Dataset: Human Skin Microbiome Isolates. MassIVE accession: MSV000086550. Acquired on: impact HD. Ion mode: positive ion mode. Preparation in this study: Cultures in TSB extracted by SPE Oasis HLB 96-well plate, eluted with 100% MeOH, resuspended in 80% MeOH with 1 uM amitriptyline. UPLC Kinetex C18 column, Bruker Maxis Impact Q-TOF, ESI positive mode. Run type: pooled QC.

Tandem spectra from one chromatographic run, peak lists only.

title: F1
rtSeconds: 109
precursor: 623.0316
x: [623.0318, 558.0142, 541.0073, 540.0037, 477.9842, 475.9894, 457.9803, 455.9823, 415.9644, 413.9694, 393.9621, 353.9465, 351.9502, 331.9435, 329.9466, 289.9292, 269.9226]
abundance: [948, 326, 94, 1000, 441, 240, 59, 225, 151, 132, 232, 52, 85, 120, 41, 60, 49]

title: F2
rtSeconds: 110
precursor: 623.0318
x: [623.0311, 558.0164, 541.0077, 540.0040, 477.9850, 475.9890, 457.9783, 455.9830, 415.9662, 413.9692, 393.9633, 353.9455, 351.9498, 333.9401, 331.9433, 291.9280, 289.9297, 287.9347]
abundance: [823, 337, 95, 1000, 384, 227, 60, 190, 137, 133, 227, 46, 74, 46, 122, 41, 71, 41]

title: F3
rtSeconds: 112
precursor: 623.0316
x: [623.0317, 558.0156, 541.0058, 540.0036, 477.9849, 475.9898, 457.9810, 455.9821, 415.9650, 413.9705, 393.9625, 353.9468, 351.9506, 331.9446, 329.9468, 289.9310, 269.9222, 125.9647]
abundance: [880, 338, 77, 1000, 376, 206, 56, 186, 136, 157, 232, 46, 68, 107, 46, 76, 51, 43]

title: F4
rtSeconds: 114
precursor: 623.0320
x: [623.0316, 558.0147, 541.0079, 540.0045, 478.9825, 477.9854, 475.9894, 457.9803, 455.9831, 415.9658, 413.9705, 393.9644, 373.9558, 351.9515, 331.9440, 329.9459, 289.9313, 269.9241]
abundance: [884, 291, 85, 1000, 43, 382, 204, 58, 194, 136, 159, 201, 47, 79, 111, 45, 59, 50]

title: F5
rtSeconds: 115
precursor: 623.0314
x: [623.0318, 558.0156, 541.0038, 540.0048, 477.9854, 475.9900, 457.9783, 455.9825, 415.9664, 413.9711, 395.9588, 393.9637, 353.9469, 351.9519, 331.9434, 329.9470, 289.9317, 269.9248]
abundance: [846, 353, 77, 1000, 385, 209, 79, 184, 135, 141, 47, 237, 51, 81, 120, 46, 84, 46]

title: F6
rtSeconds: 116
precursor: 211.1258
x: [211.1250, 183.1284, 155.1298, 154.0494, 153.0413, 138.1013, 134.9981, 132.9815, 130.9747, 127.0612, 126.0524, 122.9970, 114.0646, 104.9832, 98.0294, 86.0640, 72.0097, 70.0305]
abundance: [825, 467, 210, 973, 168, 1000, 121, 88, 88, 129, 86, 227, 251, 134, 584, 273, 97, 716]

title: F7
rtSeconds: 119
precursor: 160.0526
x: [160.0526, 158.0365, 148.9870, 143.0482, 142.0391, 132.0527, 131.0434, 130.9747, 130.0383, 117.0301, 115.0259, 112.9622, 111.9986, 100.9608, 98.9441, 92.9890, 83.9822, 71.9165]
abundance: [175, 112, 120, 135, 83, 166, 166, 136, 1000, 184, 96, 103, 124, 67, 48, 552, 181, 59]

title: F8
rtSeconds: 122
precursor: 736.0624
x: [645.0133, 644.0107, 623.0290, 622.0274, 602.0150, 386.0101, 377.0103, 167.0027, 148.9872, 130.9759, 115.0092]
abundance: [177, 1000, 67, 491, 46, 37, 124, 43, 160, 175, 136]

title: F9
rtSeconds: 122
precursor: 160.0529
x: [160.0528, 148.9875, 143.0466, 142.0417, 133.0251, 132.0546, 131.0428, 130.9751, 130.0386, 117.0302, 115.0244, 112.9620, 112.0006, 103.0248, 102.9923, 92.9886, 82.9479, 74.9755]
abundance: [200, 79, 187, 51, 44, 115, 73, 142, 1000, 92, 111, 133, 176, 96, 42, 391, 58, 73]

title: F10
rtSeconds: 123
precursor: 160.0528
x: [160.0524, 158.0340, 148.9879, 143.0482, 136.9862, 132.0535, 131.0412, 130.9740, 130.0386, 117.0311, 115.0257, 112.9627, 111.9994, 102.9958, 101.9946, 92.9893, 83.9825, 82.9475]
abundance: [220, 115, 114, 158, 44, 148, 124, 118, 1000, 53, 207, 90, 260, 48, 61, 578, 103, 181]

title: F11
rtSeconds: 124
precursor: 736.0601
x: [645.0103, 644.0104, 623.0309, 622.0276, 602.0196, 386.0121, 377.0085, 166.9985, 148.9885, 130.9748, 115.0086]
abundance: [203, 1000, 78, 525, 53, 41, 152, 48, 105, 173, 148]

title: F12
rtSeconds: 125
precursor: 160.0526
x: [160.0522, 148.9874, 143.0470, 142.0401, 132.0547, 131.0430, 130.9756, 130.0389, 118.0361, 117.0288, 115.0261, 112.9610, 112.0008, 92.9890, 83.9814, 82.9472, 74.9745, 65.9678]
abundance: [302, 111, 170, 91, 155, 126, 144, 1000, 75, 126, 143, 90, 143, 666, 96, 178, 68, 78]

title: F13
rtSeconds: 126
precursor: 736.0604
x: [646.0124, 645.0089, 644.0088, 623.0331, 622.0278, 602.0214, 386.0116, 377.0092, 167.0016, 148.9879, 130.9751, 115.0074]
abundance: [39, 169, 1000, 104, 506, 65, 38, 76, 36, 171, 181, 121]

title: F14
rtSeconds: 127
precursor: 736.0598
x: [645.0153, 644.0106, 623.0348, 622.0300, 602.0217, 386.0086, 377.0119, 166.9995, 148.9888, 130.9752, 115.0075, 112.9623]
abundance: [143, 1000, 93, 739, 95, 31, 92, 100, 151, 232, 199, 38]

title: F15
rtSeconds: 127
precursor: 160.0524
x: [160.0525, 158.0397, 143.0475, 142.0423, 132.0542, 131.0442, 130.9761, 130.0395, 121.0057, 118.0349, 117.0295, 115.0259, 111.9993, 103.0265, 98.9898, 92.9894, 83.9836, 82.9483]
abundance: [211, 62, 307, 73, 218, 98, 153, 1000, 86, 65, 163, 155, 132, 98, 114, 437, 131, 170]

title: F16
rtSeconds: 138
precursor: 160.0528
x: [160.0509, 148.9890, 143.0476, 132.0536, 131.0430, 130.9742, 130.0385, 118.0364, 117.0294, 115.0267, 111.9994, 103.0221, 101.9971, 100.9606, 92.9892, 83.9822, 82.9473, 74.9765]
abundance: [204, 156, 240, 243, 99, 135, 1000, 67, 160, 231, 86, 146, 67, 81, 645, 308, 197, 77]

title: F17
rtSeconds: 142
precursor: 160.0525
x: [160.0535, 148.9896, 143.0473, 132.0547, 131.0445, 130.9770, 130.0387, 121.0061, 117.0289, 115.0260, 112.9619, 111.9995, 103.0248, 98.9896, 92.9894, 86.9418, 83.9814, 82.9468]
abundance: [213, 53, 288, 213, 160, 139, 1000, 109, 154, 285, 172, 179, 69, 66, 516, 76, 69, 86]

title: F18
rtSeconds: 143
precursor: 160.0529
x: [160.0529, 158.0358, 143.0483, 142.0381, 132.0533, 131.0466, 130.9773, 130.0388, 118.0352, 117.0289, 115.0264, 112.9621, 111.9994, 98.9443, 92.9891, 83.9815, 82.9474, 65.9691]
abundance: [286, 90, 334, 96, 217, 165, 126, 1000, 88, 97, 225, 114, 173, 65, 371, 235, 168, 86]

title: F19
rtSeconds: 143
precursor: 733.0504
x: [645.0145, 644.0090, 623.0300, 622.0290, 386.0091, 377.0082, 148.9867, 130.9757, 115.0083]
abundance: [116, 1000, 39, 185, 33, 122, 45, 66, 87]

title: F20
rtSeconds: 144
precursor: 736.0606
x: [645.0154, 644.0110, 623.0261, 622.0297, 602.0217, 377.0079, 167.0002, 148.9883, 130.9743, 115.0088]
abundance: [188, 1000, 90, 578, 84, 140, 79, 183, 153, 81]

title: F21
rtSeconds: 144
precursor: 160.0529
x: [160.0527, 148.9897, 143.0466, 142.0391, 132.0556, 131.0434, 130.0390, 118.0346, 117.0290, 116.0239, 115.0275, 112.9619, 111.9998, 103.0250, 92.9885, 83.9822, 82.9471, 77.0051]
abundance: [182, 92, 179, 111, 149, 111, 1000, 53, 89, 61, 197, 161, 145, 84, 431, 150, 124, 51]

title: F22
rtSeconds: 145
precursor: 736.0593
x: [646.0112, 645.0143, 644.0115, 623.0326, 622.0287, 602.0182, 377.0093, 167.0006, 148.9883, 130.9755, 115.0070]
abundance: [33, 174, 1000, 81, 523, 44, 102, 48, 118, 173, 86]

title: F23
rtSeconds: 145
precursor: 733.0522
x: [645.0087, 644.0100, 622.0292, 377.0077, 148.9879, 130.9770, 115.0078]
abundance: [102, 1000, 193, 121, 58, 76, 130]

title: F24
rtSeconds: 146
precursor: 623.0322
x: [623.0317, 558.0145, 541.0072, 540.0034, 478.9865, 477.9848, 475.9900, 457.9776, 455.9827, 415.9651, 413.9694, 393.9627, 373.9555, 353.9458, 351.9510, 331.9435, 291.9264, 289.9309]
abundance: [912, 314, 90, 1000, 48, 362, 213, 53, 201, 118, 131, 224, 43, 48, 82, 123, 46, 69]

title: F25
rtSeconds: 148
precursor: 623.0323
x: [623.0320, 558.0145, 541.0069, 540.0039, 477.9854, 475.9898, 457.9788, 455.9821, 415.9654, 413.9703, 395.9593, 393.9629, 353.9469, 352.9355, 351.9517, 331.9434, 291.9270, 289.9300]
abundance: [884, 344, 90, 1000, 392, 199, 56, 195, 120, 142, 41, 218, 50, 41, 90, 118, 45, 67]

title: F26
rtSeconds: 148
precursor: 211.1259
x: [211.1262, 183.1287, 155.1316, 154.0489, 153.0417, 138.1018, 134.9967, 132.9833, 127.0596, 122.9953, 114.0627, 111.9979, 110.0301, 104.9827, 98.0294, 92.9898, 86.0637, 70.0306]
abundance: [712, 290, 122, 804, 133, 1000, 151, 93, 89, 104, 501, 99, 88, 99, 480, 107, 173, 583]

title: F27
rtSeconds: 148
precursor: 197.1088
x: [197.1085, 195.0944, 180.0788, 169.1110, 155.0541, 154.0499, 153.0434, 152.0834, 141.1107, 125.0870, 124.0846, 111.9990, 100.0448, 98.0290, 80.0156, 72.0462, 70.0304]
abundance: [391, 55, 42, 382, 72, 1000, 115, 43, 107, 59, 378, 86, 110, 268, 39, 115, 455]

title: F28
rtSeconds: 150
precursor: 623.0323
x: [623.0316, 558.0149, 541.0076, 540.0040, 477.9846, 475.9889, 457.9768, 455.9830, 415.9673, 413.9705, 395.9579, 393.9630, 353.9460, 351.9503, 331.9431, 290.9145, 289.9317, 287.9353]
abundance: [853, 312, 90, 1000, 394, 235, 61, 186, 126, 134, 47, 219, 52, 78, 119, 56, 66, 46]

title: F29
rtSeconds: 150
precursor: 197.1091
x: [197.1089, 195.0923, 179.0959, 169.1111, 165.0558, 154.0492, 153.0420, 148.9926, 141.1142, 137.0457, 126.0510, 124.0854, 108.0265, 100.0446, 98.0302, 92.9902, 72.0459, 70.0300]
abundance: [486, 64, 53, 307, 43, 1000, 244, 50, 141, 84, 97, 463, 43, 172, 441, 50, 172, 368]

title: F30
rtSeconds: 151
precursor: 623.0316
x: [623.0320, 558.0157, 541.0068, 540.0040, 477.9850, 475.9884, 457.9799, 455.9826, 415.9669, 413.9696, 393.9639, 373.9570, 353.9460, 351.9510, 331.9432, 291.9270, 290.9153, 289.9308]
abundance: [869, 307, 89, 1000, 387, 212, 73, 178, 115, 135, 230, 40, 50, 96, 128, 39, 44, 57]

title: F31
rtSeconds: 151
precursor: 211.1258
x: [211.1263, 194.0970, 183.1280, 167.1336, 154.0498, 153.0442, 138.1020, 134.9987, 127.0595, 122.9958, 116.9840, 114.0624, 111.9989, 98.9709, 98.0288, 92.9892, 86.0638, 70.0303]
abundance: [1000, 183, 522, 99, 903, 130, 647, 116, 166, 147, 191, 395, 123, 101, 442, 216, 304, 593]

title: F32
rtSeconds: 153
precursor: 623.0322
x: [623.0315, 558.0148, 541.0084, 540.0040, 477.9854, 475.9905, 457.9791, 455.9824, 415.9666, 413.9711, 393.9637, 353.9463, 351.9506, 331.9442, 290.9134, 289.9306, 287.9344, 269.9236]
abundance: [920, 327, 87, 1000, 386, 210, 52, 182, 150, 134, 222, 52, 105, 127, 47, 63, 46, 43]

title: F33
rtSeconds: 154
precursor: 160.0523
x: [160.0536, 148.9900, 143.0483, 142.0412, 140.0230, 132.0538, 131.0440, 130.0392, 121.0058, 117.0279, 115.0258, 112.9630, 111.9995, 92.9886, 86.9438, 83.9828, 82.9480, 74.9750]
abundance: [210, 47, 72, 66, 34, 141, 35, 1000, 48, 54, 114, 52, 92, 237, 33, 102, 41, 52]

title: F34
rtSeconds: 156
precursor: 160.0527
x: [160.0515, 158.0362, 143.0468, 142.0411, 133.0241, 132.0550, 131.0439, 130.9741, 130.0383, 117.0287, 115.0252, 112.9624, 112.0000, 103.0225, 92.9881, 83.9831, 82.9480, 74.9763]
abundance: [157, 57, 287, 102, 36, 147, 125, 79, 1000, 137, 140, 120, 114, 75, 463, 156, 55, 38]

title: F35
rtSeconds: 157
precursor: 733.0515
x: [645.0125, 644.0098, 622.0276, 377.0045, 148.9881, 130.9748, 115.0091]
abundance: [135, 1000, 204, 81, 33, 75, 68]

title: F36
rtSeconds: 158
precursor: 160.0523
x: [160.0523, 158.0379, 148.9886, 143.0470, 132.0555, 131.0425, 130.9740, 130.0384, 117.0284, 116.0278, 115.0261, 112.9606, 111.9993, 98.9890, 98.9460, 92.9885, 83.9829, 74.9764]
abundance: [250, 104, 130, 203, 147, 120, 64, 1000, 88, 62, 156, 56, 125, 45, 34, 365, 105, 38]

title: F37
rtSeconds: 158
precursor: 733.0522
x: [645.0131, 644.0105, 622.0302, 602.0226, 386.0154, 377.0075, 167.0010, 148.9874, 130.9734, 115.0079]
abundance: [127, 1000, 234, 33, 37, 120, 44, 87, 97, 87]

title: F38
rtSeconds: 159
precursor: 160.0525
x: [160.0531, 148.9868, 143.0478, 142.0395, 132.0541, 131.0427, 130.9743, 130.0385, 121.0062, 118.0341, 117.0273, 115.0258, 112.0010, 101.9960, 92.9888, 91.0226, 83.9820, 82.9465]
abundance: [399, 122, 242, 100, 204, 182, 106, 1000, 101, 94, 112, 259, 91, 70, 567, 64, 167, 108]

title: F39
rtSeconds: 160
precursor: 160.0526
x: [160.0526, 143.0465, 132.0534, 131.0419, 130.9756, 130.0388, 118.0388, 117.0312, 115.0255, 112.9643, 111.9994, 101.9947, 98.9891, 92.9890, 83.9825, 82.9469, 74.9754, 56.9289]
abundance: [347, 272, 222, 92, 114, 1000, 69, 148, 155, 182, 80, 62, 66, 442, 130, 122, 69, 75]

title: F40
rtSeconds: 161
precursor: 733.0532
x: [645.0135, 644.0123, 623.0272, 622.0266, 602.0286, 377.0073, 189.0652, 167.0005, 155.0587, 148.9892, 130.9748, 115.0084]
abundance: [100, 1000, 42, 290, 38, 109, 32, 46, 33, 81, 126, 139]

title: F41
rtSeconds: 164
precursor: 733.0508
x: [645.0157, 644.0108, 622.0291, 377.0100, 166.9989, 148.9877, 130.9754, 115.0082]
abundance: [91, 1000, 203, 85, 46, 80, 85, 77]

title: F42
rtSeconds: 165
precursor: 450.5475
x: [377.1907, 284.1244, 223.0325, 220.9914, 205.0211, 197.1076, 187.0071, 167.0657, 167.0006, 156.0506, 148.9883, 130.9747, 129.0754, 120.0516, 110.0437, 86.0639, 70.0315]
abundance: [196, 177, 506, 196, 1000, 193, 347, 185, 232, 193, 313, 525, 253, 316, 269, 240, 248]

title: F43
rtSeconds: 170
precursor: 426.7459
x: [366.2133, 365.2100, 338.2171, 337.2122, 252.1159, 245.1152, 244.1496, 240.1564, 223.0288, 218.1167, 217.1154, 211.1273, 183.1283, 155.0586, 148.9891, 130.0594, 120.0527, 70.0304]
abundance: [228, 383, 124, 748, 211, 165, 598, 149, 155, 133, 1000, 210, 702, 520, 128, 124, 173, 302]

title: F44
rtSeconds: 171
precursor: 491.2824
x: [263.1249, 236.1310, 235.1278, 230.1398, 229.1373, 226.1408, 169.1115, 137.0535, 136.0505, 120.0520, 116.0431, 86.0619, 84.0491, 70.0298]
abundance: [34, 40, 171, 192, 1000, 38, 43, 64, 344, 33, 66, 34, 38, 179]

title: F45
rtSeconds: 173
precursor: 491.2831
x: [236.1282, 235.1282, 230.1395, 229.1370, 227.0860, 226.1376, 217.1158, 211.1220, 183.1270, 169.1120, 148.9873, 137.0541, 136.0504, 129.0767, 120.0542, 116.0423, 84.0488, 70.0307]
abundance: [53, 175, 180, 1000, 95, 48, 33, 36, 76, 70, 36, 64, 444, 65, 73, 70, 34, 165]

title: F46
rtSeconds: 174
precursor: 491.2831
x: [244.1149, 236.1317, 235.1281, 230.1406, 229.1376, 226.1367, 183.1278, 171.0560, 169.1080, 143.0583, 136.0499, 129.0758, 127.0586, 120.0502, 116.0428, 110.0415, 70.0299]
abundance: [58, 33, 153, 179, 1000, 99, 41, 31, 54, 33, 396, 79, 31, 63, 90, 33, 290]

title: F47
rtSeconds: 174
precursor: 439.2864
x: [327.2014, 326.1960, 326.1569, 230.1406, 229.1376, 211.1255, 197.1070, 195.0915, 184.9667, 184.1319, 183.1273, 176.9864, 129.0758, 126.0266, 98.0289, 86.0636, 84.0472, 70.0308]
abundance: [205, 847, 43, 224, 1000, 201, 52, 54, 45, 54, 294, 64, 64, 73, 84, 79, 52, 182]

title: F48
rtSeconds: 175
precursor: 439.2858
x: [327.2005, 326.1968, 326.1603, 263.1249, 230.1423, 229.1378, 212.1292, 211.1251, 197.1082, 184.1312, 183.1284, 169.1109, 129.0774, 126.0271, 98.0289, 86.0643, 84.0477, 70.0300]
abundance: [160, 607, 50, 73, 130, 1000, 45, 158, 43, 46, 209, 99, 45, 88, 70, 164, 34, 179]

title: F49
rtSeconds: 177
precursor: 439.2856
x: [327.2010, 326.1952, 263.1224, 230.1397, 229.1376, 211.1268, 183.1284, 176.9875, 167.0940, 136.0496, 130.9769, 129.0758, 126.0278, 120.0521, 98.0295, 87.0677, 86.0638, 70.0302]
abundance: [143, 772, 57, 206, 1000, 225, 502, 48, 47, 67, 72, 88, 118, 71, 83, 48, 162, 209]

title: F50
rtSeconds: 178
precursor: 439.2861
x: [403.1689, 327.1994, 326.1952, 230.1414, 229.1377, 223.0318, 211.1262, 184.1299, 183.1294, 167.0969, 130.9763, 129.0777, 126.0275, 120.0534, 110.0440, 98.0304, 86.0643, 70.0307]
abundance: [45, 91, 401, 166, 1000, 57, 174, 57, 464, 46, 80, 92, 54, 48, 78, 124, 111, 229]

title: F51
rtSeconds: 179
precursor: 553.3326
x: [388.8881, 370.8794, 353.1805, 328.1987, 327.2001, 326.1961, 230.1401, 229.1374, 211.1240, 201.1250, 200.1207, 155.0583, 143.0574, 141.0766, 129.0736, 120.0527, 84.0493, 70.0299]
abundance: [59, 46, 44, 58, 156, 1000, 110, 955, 65, 46, 289, 56, 72, 47, 70, 47, 49, 232]

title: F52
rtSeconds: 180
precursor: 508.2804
x: [366.2129, 365.2104, 338.2144, 337.2124, 261.1091, 252.1184, 245.1514, 245.1129, 244.1504, 233.1121, 229.1376, 226.1362, 217.1156, 183.1287, 155.0573, 136.0502, 120.0531, 70.0297]
abundance: [165, 432, 156, 690, 311, 284, 198, 367, 1000, 339, 476, 176, 740, 365, 314, 712, 235, 275]

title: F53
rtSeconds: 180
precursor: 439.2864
x: [439.2816, 326.1950, 324.2185, 230.1390, 229.1374, 211.1255, 184.1315, 183.1278, 116.0431, 98.0293, 86.0629, 70.0299]
abundance: [46, 188, 41, 153, 1000, 440, 109, 530, 49, 32, 46, 235]

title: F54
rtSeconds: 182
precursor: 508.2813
x: [365.2080, 337.2144, 261.1084, 252.1173, 249.1456, 245.1121, 244.1504, 233.1105, 230.1416, 229.1376, 226.1385, 217.1161, 183.1295, 155.0578, 147.0900, 136.0497, 120.0529, 70.0300]
abundance: [110, 183, 84, 70, 120, 69, 204, 96, 160, 1000, 87, 182, 112, 64, 71, 436, 121, 122]

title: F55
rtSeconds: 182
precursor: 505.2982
x: [365.2113, 337.2137, 252.1204, 250.1480, 249.1447, 245.1141, 244.1471, 230.1415, 229.1387, 217.1156, 183.1276, 155.0574, 147.0882, 137.0525, 136.0509, 129.0751, 120.0507, 70.0307]
abundance: [81, 232, 70, 70, 159, 73, 176, 145, 1000, 265, 193, 204, 84, 113, 511, 135, 69, 123]

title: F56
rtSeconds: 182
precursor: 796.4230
x: [521.2776, 520.2737, 374.2034, 340.1923, 339.1921, 310.1289, 293.1014, 292.1183, 277.1405, 249.1447, 247.0899, 211.1250, 183.1288, 172.0438, 171.0412, 169.1096, 136.0499, 70.0303]
abundance: [609, 1000, 144, 141, 663, 503, 485, 392, 143, 253, 123, 264, 385, 129, 452, 137, 228, 202]

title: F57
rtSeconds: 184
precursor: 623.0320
x: [623.0320, 558.0148, 541.0079, 540.0038, 477.9856, 475.9895, 457.9783, 455.9818, 415.9664, 413.9698, 393.9633, 353.9456, 351.9520, 331.9436, 329.9478, 289.9308, 269.9237]
abundance: [885, 314, 88, 1000, 347, 223, 46, 177, 129, 136, 224, 44, 75, 105, 41, 66, 43]

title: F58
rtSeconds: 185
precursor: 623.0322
x: [623.0311, 558.0145, 541.0056, 540.0035, 477.9853, 475.9893, 457.9788, 455.9816, 415.9647, 413.9691, 395.9597, 393.9631, 353.9455, 351.9508, 331.9429, 329.9459, 289.9310, 269.9225]
abundance: [977, 322, 99, 1000, 396, 205, 47, 169, 157, 152, 43, 221, 53, 85, 123, 50, 61, 45]

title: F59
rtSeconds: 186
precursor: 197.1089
x: [197.1086, 180.0804, 169.1108, 155.0563, 154.0493, 153.0425, 152.0796, 148.9871, 141.1141, 126.0521, 124.0853, 121.0466, 109.0626, 100.0452, 98.0298, 92.9890, 72.0459, 70.0299]
abundance: [502, 70, 275, 117, 1000, 165, 52, 42, 153, 40, 324, 48, 40, 168, 398, 60, 184, 401]

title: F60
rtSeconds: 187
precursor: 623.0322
x: [623.0319, 558.0159, 541.0073, 540.0034, 477.9843, 475.9895, 457.9797, 455.9836, 415.9661, 413.9706, 395.9586, 393.9636, 353.9466, 351.9516, 331.9424, 311.9357, 290.9143, 289.9317]
abundance: [1000, 319, 88, 992, 407, 226, 51, 192, 143, 138, 49, 229, 48, 94, 122, 50, 51, 62]

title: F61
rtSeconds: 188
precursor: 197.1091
x: [197.1078, 180.0802, 169.1109, 155.0511, 154.0493, 153.0428, 141.1145, 138.0333, 137.0454, 124.0850, 121.0053, 106.9762, 100.0453, 98.0294, 91.0229, 72.0459, 70.0299]
abundance: [592, 67, 401, 77, 1000, 191, 130, 60, 125, 929, 55, 71, 146, 688, 92, 117, 674]

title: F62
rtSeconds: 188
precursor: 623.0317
x: [623.0319, 558.0140, 541.0043, 540.0039, 477.9848, 475.9887, 457.9778, 455.9831, 415.9663, 413.9705, 393.9625, 353.9470, 351.9500, 333.9386, 331.9428, 291.9279, 289.9302, 269.9224]
abundance: [852, 315, 98, 1000, 358, 211, 61, 190, 131, 120, 212, 60, 83, 58, 100, 43, 63, 49]

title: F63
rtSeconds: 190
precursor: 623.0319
x: [623.0317, 558.0159, 541.0073, 540.0041, 477.9862, 475.9901, 457.9770, 455.9828, 415.9655, 413.9698, 393.9625, 351.9520, 331.9433, 289.9299]
abundance: [960, 293, 99, 1000, 374, 195, 54, 177, 114, 121, 209, 87, 111, 62]

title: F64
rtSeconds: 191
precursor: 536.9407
x: [389.1794, 371.1671, 326.1608, 264.1270, 263.1232, 245.1098, 240.1175, 226.1386, 209.0728, 197.1083, 181.1142, 169.1111, 166.0637, 136.0504, 129.0757, 120.0529, 84.0477, 70.0300]
abundance: [197, 103, 166, 232, 1000, 106, 125, 205, 88, 134, 89, 302, 114, 115, 268, 188, 158, 191]

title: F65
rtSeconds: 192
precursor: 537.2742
x: [326.1586, 264.1293, 263.1242, 245.1112, 240.1155, 229.1348, 226.1385, 215.1188, 211.1238, 197.1081, 170.1140, 169.1124, 166.0630, 136.0498, 129.0749, 120.0529, 84.0481, 70.0302]
abundance: [112, 165, 1000, 111, 179, 145, 150, 128, 150, 207, 112, 256, 143, 173, 288, 201, 219, 394]

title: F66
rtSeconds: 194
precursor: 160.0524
x: [160.0528, 158.0370, 148.9866, 143.0489, 142.0380, 132.0534, 131.0443, 130.9737, 130.0385, 117.0280, 116.0196, 115.0264, 112.9609, 92.9883, 91.0207, 82.9464]
abundance: [273, 62, 60, 115, 53, 85, 150, 46, 1000, 133, 37, 281, 51, 290, 50, 44]

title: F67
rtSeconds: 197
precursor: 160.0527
x: [160.0528, 148.9893, 143.0475, 142.0413, 132.0547, 131.0447, 130.0391, 121.0052, 117.0283, 116.0232, 115.0244, 112.9618, 111.9994, 92.9888, 83.9839, 82.9470, 74.9747, 71.9193]
abundance: [440, 66, 236, 159, 216, 144, 1000, 122, 140, 46, 89, 133, 89, 353, 93, 102, 54, 45]

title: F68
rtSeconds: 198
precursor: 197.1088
x: [197.1084, 169.1118, 155.0541, 154.0501, 153.0423, 149.0838, 148.9891, 141.1124, 137.0437, 135.0661, 130.9769, 124.0861, 116.9588, 100.0449, 98.0289, 91.0193, 72.0462, 70.0299]
abundance: [277, 389, 46, 1000, 142, 37, 56, 119, 46, 40, 55, 473, 42, 95, 547, 43, 110, 629]

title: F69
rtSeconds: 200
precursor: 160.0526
x: [160.0526, 158.0366, 144.0261, 143.0495, 142.0405, 132.0548, 131.0461, 130.0390, 128.0235, 121.0066, 117.0289, 116.0323, 115.0258, 112.9609, 111.9990, 98.9457, 92.9896, 89.9819]
abundance: [245, 42, 56, 247, 92, 195, 91, 1000, 45, 45, 171, 50, 154, 58, 52, 40, 249, 37]

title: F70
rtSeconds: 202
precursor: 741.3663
x: [715.3795, 622.0312, 588.3017, 264.1290, 263.1243, 244.1141, 235.0928, 233.0774, 226.1414, 226.0995, 217.1160, 171.0535, 155.0596, 129.0743, 128.0423, 127.0596, 115.0587, 84.0475]
abundance: [90, 179, 82, 114, 1000, 91, 88, 130, 135, 142, 225, 153, 91, 127, 92, 114, 168, 112]

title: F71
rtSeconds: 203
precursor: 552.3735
x: [552.3734, 439.2874, 421.2739, 342.2281, 324.2186, 230.1412, 229.1378, 212.1276, 211.1258, 184.1323, 183.1283, 86.0641, 70.0297]
abundance: [94, 49, 36, 50, 132, 145, 1000, 63, 542, 42, 392, 63, 146]

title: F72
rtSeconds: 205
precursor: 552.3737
x: [552.3752, 388.8866, 370.8746, 342.2272, 324.2187, 230.1381, 229.1384, 211.1249, 183.1278, 136.0522, 130.9737, 129.0762, 127.0594, 126.0285, 115.0590, 102.0258, 86.0642, 70.0299]
abundance: [87, 140, 142, 69, 125, 83, 1000, 579, 454, 47, 55, 64, 59, 55, 68, 47, 122, 172]

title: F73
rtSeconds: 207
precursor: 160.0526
x: [160.0523, 148.9881, 143.0478, 142.0401, 132.0551, 131.0437, 130.9754, 130.0388, 128.0207, 120.0273, 117.0296, 115.0253, 112.9607, 111.9995, 92.9886, 83.9827, 82.9476, 80.9752]
abundance: [324, 164, 186, 53, 247, 129, 66, 1000, 61, 54, 154, 124, 93, 145, 232, 127, 116, 52]

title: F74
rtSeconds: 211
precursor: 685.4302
x: [685.4290, 568.3455, 540.3572, 455.2608, 442.3076, 441.3004, 342.1719, 325.2215, 324.2173, 246.1168, 245.1125, 231.1542, 217.1155, 212.1302, 211.1261, 183.1288, 129.0757, 86.0653]
abundance: [292, 153, 130, 317, 195, 503, 297, 123, 454, 124, 613, 349, 429, 118, 1000, 786, 113, 137]
